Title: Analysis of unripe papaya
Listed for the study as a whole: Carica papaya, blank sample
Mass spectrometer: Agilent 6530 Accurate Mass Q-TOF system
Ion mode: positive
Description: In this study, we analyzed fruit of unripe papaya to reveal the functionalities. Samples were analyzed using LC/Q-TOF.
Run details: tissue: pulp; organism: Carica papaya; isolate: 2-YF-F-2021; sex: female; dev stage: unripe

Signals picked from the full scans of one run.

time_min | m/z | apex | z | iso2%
3.58 | 127.027 | 4.9e3 | - | -
3.59 | 182.979 | 1.4e3 | - | -
3.60 | 149.954 | 2.7e3 | - | -
3.60 | 168.050 | 3.2e3 | - | -
3.63 | 151.949 | 1.8e3 | - | -
3.63 | 128.954 | 1.6e3 | - | -
3.64 | 143.003 | 2.0e3 | - | -
3.65 | 145.049 | 1.6e3 | - | -
3.67 | 130.966 | 2.1e3 | - | -
3.68 | 189.124 | 1.4e3 | - | -
3.68 | 122.962 | 1.9e3 | - | -
3.68 | 198.096 | 1.5e3 | - | -
3.69 | 142.998 | 1.9e3 | - | -
3.69 | 128.951 | 1.6e3 | - | -
3.70 | 158.001 | 2.7e3 | - | -
3.71 | 149.952 | 2.5e3 | - | -
3.71 | 122.965 | 1.8e3 | - | -
3.73 | 122.963 | 2.1e3 | - | -
3.73 | 140.952 | 1.4e3 | - | -
3.73 | 143.003 | 2.2e3 | - | -
3.73 | 182.981 | 1.7e3 | - | -
3.76 | 96.959 | 1.5e3 | - | -
3.77 | 168.049 | 2.6e3 | - | -
3.77 | 151.948 | 1.5e3 | - | -
3.77 | 158.004 | 2.3e3 | - | -
3.78 | 121.051 | 2.5e3 | - | -
3.78 | 96.962 | 1.8e3 | - | -
3.78 | 182.978 | 1.6e3 | - | -
3.79 | 151.952 | 1.6e3 | - | -
3.80 | 84.960 | 3.4e3 | - | -
3.80 | 111.011 | 2.3e3 | - | -
3.81 | 180.085 | 1.6e3 | - | -
3.84 | 168.051 | 2.8e3 | - | -
3.84 | 203.052 | 1.7e3 | - | -
3.84 | 128.954 | 1.4e3 | - | -
3.85 | 143.002 | 2.3e3 | - | -
3.86 | 130.966 | 2.1e3 | - | -
3.86 | 270.133 | 5.0e3 | 1 | -
3.87 | 272.184 | 2.5e3 | - | -
3.88 | 149.953 | 2.7e3 | - | -
3.89 | 158.002 | 2.6e3 | - | -
3.89 | 128.950 | 1.4e3 | - | -
3.90 | 127.025 | 4.7e3 | - | -
3.90 | 151.949 | 1.5e3 | - | -
3.92 | 272.187 | 2.0e3 | - | -
3.93 | 180.087 | 1.4e3 | - | -
3.94 | 149.954 | 2.8e3 | - | -
3.94 | 270.136 | 3.6e3 | - | -
3.94 | 122.964 | 2.3e3 | - | -
3.94 | 203.054 | 1.6e3 | - | -
3.95 | 143.001 | 2.2e3 | - | -
3.95 | 182.978 | 1.8e3 | - | -
3.95 | 272.184 | 1.5e3 | - | -
3.96 | 97.971 | 2.8e3 | - | -
3.96 | 153.949 | 1.5e3 | - | -
3.97 | 127.028 | 4.6e3 | - | -
3.97 | 168.053 | 3.0e3 | - | -
3.98 | 112.007 | 2.0e3 | - | -
3.99 | 128.953 | 1.7e3 | - | -
3.99 | 151.948 | 1.7e3 | - | -
4.03 | 203.050 | 1.6e3 | - | -
4.04 | 198.097 | 1.4e3 | - | -
4.05 | 151.035 | 4.7e3 | - | -
4.07 | 270.134 | 2.3e3 | - | -
4.07 | 203.054 | 1.6e3 | - | -
4.08 | 111.010 | 2.6e3 | - | -
4.09 | 143.002 | 2.4e3 | - | -
4.14 | 151.950 | 1.7e3 | - | -
4.14 | 223.989 | 1.4e3 | - | -
4.16 | 149.953 | 3.0e3 | - | -
4.16 | 182.979 | 1.8e3 | - | -
4.16 | 96.962 | 1.7e3 | - | -
4.17 | 128.953 | 1.4e3 | - | -
4.18 | 198.097 | 1.4e3 | - | -
4.19 | 180.135 | 2.1e3 | - | -
4.19 | 182.979 | 1.7e3 | - | -
4.20 | 180.087 | 1.5e3 | - | -
4.21 | 112.007 | 2.1e3 | - | -
4.21 | 125.986 | 3.8e3 | - | -
4.22 | 151.949 | 1.9e3 | - | -
4.24 | 203.052 | 1.9e3 | - | -
4.24 | 145.049 | 1.8e3 | - | -
4.24 | 128.952 | 1.6e3 | - | -
4.26 | 180.137 | 1.8e3 | - | -
4.27 | 270.133 | 1.8e3 | - | -
4.27 | 151.950 | 1.7e3 | - | -
4.29 | 228.159 | 2.7e3 | - | -
4.30 | 203.048 | 1.6e3 | - | -
4.33 | 143.002 | 2.7e3 | - | -
4.34 | 182.982 | 1.8e3 | - | -
4.34 | 270.134 | 1.4e3 | - | -
4.38 | 112.006 | 2.3e3 | - | -
4.38 | 128.953 | 1.4e3 | - | -
4.39 | 121.051 | 1.7e3 | - | -
4.41 | 142.998 | 2.1e3 | - | -
4.45 | 128.955 | 1.4e3 | - | -
4.46 | 122.964 | 2.1e3 | - | -
4.48 | 168.050 | 3.2e3 | - | -
4.48 | 128.952 | 1.4e3 | - | -
4.50 | 153.950 | 1.4e3 | - | -
4.50 | 152.035 | 1.4e3 | - | -
4.51 | 182.984 | 1.6e3 | - | -
4.53 | 151.034 | 4.7e3 | - | -
4.53 | 228.158 | 3.4e3 | - | -
4.53 | 149.951 | 2.5e3 | - | -
4.54 | 175.975 | 1.4e3 | - | -
4.55 | 158.002 | 2.8e3 | - | -
4.56 | 145.049 | 2.1e3 | - | -
4.57 | 158.000 | 2.3e3 | - | -
4.60 | 130.966 | 2.1e3 | - | -
4.63 | 270.134 | 1.4e3 | - | -
4.63 | 168.049 | 2.9e3 | - | -
4.63 | 157.998 | 1.9e3 | - | -
4.67 | 129.022 | 1.5e3 | - | -
4.68 | 158.001 | 2.6e3 | - | -
4.69 | 152.036 | 1.7e3 | - | -
4.70 | 143.001 | 2.4e3 | - | -
4.73 | 168.051 | 3.1e3 | - | -
4.73 | 149.952 | 3.0e3 | - | -
4.75 | 115.039 | 1.6e3 | - | -
4.78 | 329.140 | 1.5e3 | - | -
4.79 | 151.034 | 5.2e3 | - | -
4.79 | 151.950 | 1.9e3 | - | -
4.80 | 143.000 | 2.6e3 | - | -
4.80 | 180.086 | 1.5e3 | - | -
4.81 | 310.128 | 2.5e3 | - | -
4.82 | 151.037 | 4.5e3 | - | -
4.82 | 158.005 | 2.0e3 | - | -
4.83 | 168.050 | 3.4e3 | - | -
4.84 | 143.004 | 2.0e3 | - | -
4.84 | 153.033 | 1.5e3 | - | -
4.85 | 203.052 | 1.7e3 | - | -
4.85 | 128.952 | 1.4e3 | - | -
4.85 | 175.977 | 1.4e3 | - | -
4.86 | 151.034 | 5.0e3 | - | -
4.86 | 182.981 | 2.1e3 | - | -
4.87 | 130.967 | 2.2e3 | - | -
4.87 | 329.143 | 1.7e3 | - | -
4.88 | 142.999 | 2.0e3 | - | -
4.88 | 223.990 | 1.4e3 | - | -
4.89 | 152.036 | 1.4e3 | - | -
4.90 | 111.010 | 2.3e3 | - | -
4.91 | 149.952 | 3.0e3 | - | -
4.92 | 182.979 | 1.9e3 | - | -
4.92 | 203.049 | 1.8e3 | - | -
4.96 | 182.979 | 1.6e3 | - | -
4.96 | 153.949 | 1.5e3 | - | -
4.97 | 310.129 | 1.6e3 | - | -
5.00 | 922.010 | 3.7e3 | - | -
5.00 | 182.983 | 1.7e3 | - | -
5.03 | 151.949 | 1.6e3 | - | -
5.04 | 272.187 | 2.4e3 | - | -
5.04 | 128.026 | 1.5e3 | - | -
5.05 | 125.986 | 3.5e3 | - | -
5.06 | 149.951 | 2.6e3 | - | -
5.07 | 143.001 | 2.5e3 | - | -
5.07 | 182.978 | 1.8e3 | - | -
5.08 | 96.961 | 2.0e3 | - | -
5.09 | 129.022 | 1.4e3 | - | -
5.10 | 149.955 | 2.6e3 | - | -
5.10 | 175.978 | 1.5e3 | - | -
5.11 | 130.965 | 1.9e3 | - | -
5.12 | 203.053 | 1.6e3 | - | -
5.14 | 158.002 | 2.7e3 | - | -
5.14 | 310.128 | 1.5e3 | - | -
5.16 | 182.979 | 1.6e3 | - | -
5.17 | 272.184 | 4.6e3 | - | -
5.18 | 149.952 | 3.3e3 | - | -
5.18 | 128.951 | 1.5e3 | - | -
5.19 | 143.003 | 1.8e3 | - | -
5.21 | 130.965 | 2.1e3 | - | -
5.21 | 128.950 | 1.4e3 | - | -
5.21 | 328.136 | 4.4e3 | 1 | -
5.24 | 127.022 | 5.3e3 | - | -
5.24 | 158.002 | 2.5e3 | - | -
5.24 | 128.951 | 1.5e3 | - | -
5.25 | 175.974 | 1.4e3 | - | -
5.26 | 203.050 | 1.5e3 | - | -
5.27 | 310.126 | 1.5e3 | - | -
5.30 | 111.010 | 2.4e3 | - | -
5.31 | 130.968 | 1.8e3 | - | -
5.32 | 143.000 | 2.6e3 | - | -
5.33 | 128.952 | 1.6e3 | - | -
5.33 | 182.977 | 1.6e3 | - | -
5.34 | 223.986 | 1.5e3 | - | -
5.39 | 203.050 | 1.4e3 | - | -
5.40 | 182.977 | 1.5e3 | - | -
5.43 | 203.054 | 1.5e3 | - | -
5.44 | 153.948 | 1.7e3 | - | -
5.44 | 195.123 | 1.6e3 | - | -
5.44 | 149.952 | 3.2e3 | - | -
5.45 | 223.987 | 1.4e3 | - | -
5.46 | 131.049 | 1.6e3 | - | -
5.47 | 121.083 | 2.3e3 | - | -
5.47 | 272.182 | 1.5e3 | - | -
5.48 | 182.982 | 1.6e3 | - | -
5.48 | 128.026 | 1.4e3 | - | -
5.49 | 128.952 | 1.7e3 | - | -
5.51 | 121.085 | 2.2e3 | - | -
5.53 | 223.989 | 1.4e3 | - | -
